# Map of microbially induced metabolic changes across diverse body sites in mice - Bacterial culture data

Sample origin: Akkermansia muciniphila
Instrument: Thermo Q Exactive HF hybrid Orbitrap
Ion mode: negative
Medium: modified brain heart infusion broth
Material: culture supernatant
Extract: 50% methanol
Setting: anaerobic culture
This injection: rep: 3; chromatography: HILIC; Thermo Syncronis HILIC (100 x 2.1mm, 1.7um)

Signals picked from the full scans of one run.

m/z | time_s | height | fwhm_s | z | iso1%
100.926 | 2 | 1.2e4 | 5 | - | -
100.914 | 6 | 1.8e4 | 7 | - | -
115.897 | 8 | 1.6e4 | 8 | - | -
100.914 | 10 | 1.8e4 | 9 | - | -
100.926 | 13 | 1.3e4 | 5 | 1 | 11
100.926 | 15 | 1.7e4 | 8 | - | -
115.897 | 16 | 1.7e4 | 11 | - | -
100.926 | 20 | 1.6e4 | 6 | - | -
117.924 | 20 | 2.0e4 | 14 | - | -
83.025 | 23 | 5.4e4 | 11 | - | -
100.926 | 23 | 1.6e4 | 5 | - | -
100.926 | 24 | 1.4e4 | 3 | - | -
100.914 | 25 | 1.3e4 | 2 | - | -
100.926 | 26 | 1.3e4 | 3 | - | -
297.731 | 27 | 4.0e4 | 30 | 1 | 15
100.926 | 28 | 1.4e4 | 3 | - | -
100.914 | 29 | 1.6e4 | 4 | - | -
374.243 | 29 | 7.8e4 | 2 | - | -
239.058 | 29 | 3.1e4 | 2 | - | -
239.128 | 30 | 3.4e4 | 2 | - | -
295.734 | 31 | 3.4e4 | 30 | - | -
355.156 | 31 | 1.5e4 | 2 | - | -
242.139 | 33 | 8.7e4 | 2 | - | -
167.836 | 33 | 6.0e4 | 3 | - | -
169.833 | 33 | 5.2e4 | 3 | - | -
194.045 | 33 | 5.1e4 | 2 | - | -
163.897 | 33 | 4.0e4 | 4 | - | -
180.066 | 33 | 3.9e4 | 3 | - | -
311.221 | 33 | 3.7e4 | 2 | - | -
286.128 | 33 | 3.6e4 | 2 | - | -
313.237 | 33 | 3.5e4 | 2 | - | -
230.081 | 33 | 3.5e4 | 2 | - | -
115.897 | 33 | 3.2e4 | 6 | - | -
169.834 | 33 | 2.2e4 | 3 | - | -
171.831 | 33 | 2.2e4 | 4 | - | -
119.907 | 33 | 1.9e4 | 9 | - | -
113.024 | 33 | 1.8e4 | 2 | - | -
144.891 | 33 | 1.7e4 | 5 | - | -
171.830 | 33 | 1.6e4 | 5 | - | -
137.024 | 33 | 1.2e4 | 5 | - | -
173.925 | 34 | 1.0e5 | 9 | - | -
500.782 | 34 | 4.9e4 | 4 | - | -
164.071 | 34 | 2.7e4 | 5 | - | -
129.936 | 34 | 2.5e4 | 8 | - | -
212.936 | 34 | 2.4e4 | 4 | - | -
106.041 | 34 | 2.1e4 | 4 | - | -
202.907 | 34 | 2.0e4 | 10 | - | -
134.865 | 34 | 1.7e4 | 11 | - | -
502.777 | 34 | 1.5e4 | 3 | - | -
159.065 | 34 | 1.1e4 | 4 | - | -
171.946 | 35 | 1.1e5 | 5 | - | -
68.014 | 35 | 1.0e5 | 22 | - | -
128.959 | 35 | 8.5e4 | 5 | - | -
157.011 | 35 | 8.2e4 | 4 | - | -
131.071 | 35 | 7.1e4 | 4 | - | -
133.014 | 35 | 6.3e4 | 4 | - | -
90.933 | 35 | 6.0e4 | 3 | - | -
138.019 | 35 | 5.6e4 | 3 | - | -
148.918 | 35 | 5.6e4 | 3 | - | -
235.925 | 35 | 5.3e4 | 4 | - | -
194.923 | 35 | 5.1e4 | 3 | - | -
201.956 | 35 | 4.3e4 | 3 | - | -
200.092 | 35 | 4.2e4 | 3 | - | -
102.956 | 35 | 4.0e4 | 5 | - | -
102.948 | 35 | 3.9e4 | 4 | - | -
330.103 | 35 | 3.9e4 | 5 | 1 | 14
97.931 | 35 | 3.6e4 | 5 | - | -
188.948 | 35 | 3.6e4 | 5 | - | -
101.941 | 35 | 3.5e4 | 5 | - | -
145.930 | 35 | 3.3e4 | 4 | - | -
243.967 | 35 | 3.3e4 | 3 | - | -
117.019 | 35 | 3.1e4 | 5 | - | -
243.159 | 35 | 2.9e4 | 4 | - | -
139.944 | 35 | 2.9e4 | 4 | - | -
84.990 | 35 | 2.7e4 | 4 | - | -
180.899 | 35 | 2.6e4 | 4 | - | -
184.933 | 35 | 2.4e4 | 4 | - | -
543.779 | 35 | 2.2e4 | 4 | - | -
260.915 | 35 | 2.2e4 | 3 | - | -
116.035 | 35 | 2.1e4 | 5 | - | -
498.781 | 35 | 2.0e4 | 4 | - | -
136.051 | 35 | 2.0e4 | 9 | - | -
108.935 | 35 | 2.0e4 | 6 | - | -
188.932 | 35 | 1.8e4 | 4 | - | -
83.930 | 35 | 1.7e4 | 5 | - | -
185.948 | 35 | 1.6e4 | 2 | - | -
144.066 | 35 | 1.6e4 | 5 | - | -
258.914 | 35 | 1.5e4 | 5 | - | -
136.894 | 35 | 1.5e4 | 4 | - | -
129.055 | 35 | 1.4e4 | 10 | - | -
270.941 | 35 | 1.4e4 | 5 | - | -
180.972 | 35 | 1.4e4 | 4 | - | -
102.933 | 35 | 1.3e4 | 3 | - | -
144.942 | 35 | 1.3e4 | 4 | - | -
104.953 | 35 | 1.2e4 | 5 | - | -
100.926 | 35 | 7.9e4 | 5 | - | -
205.839 | 35 | 7.5e4 | 7 | - | -
207.836 | 35 | 7.4e4 | 7 | - | -
246.846 | 35 | 5.1e4 | 5 | - | -
244.849 | 35 | 5.1e4 | 5 | - | -
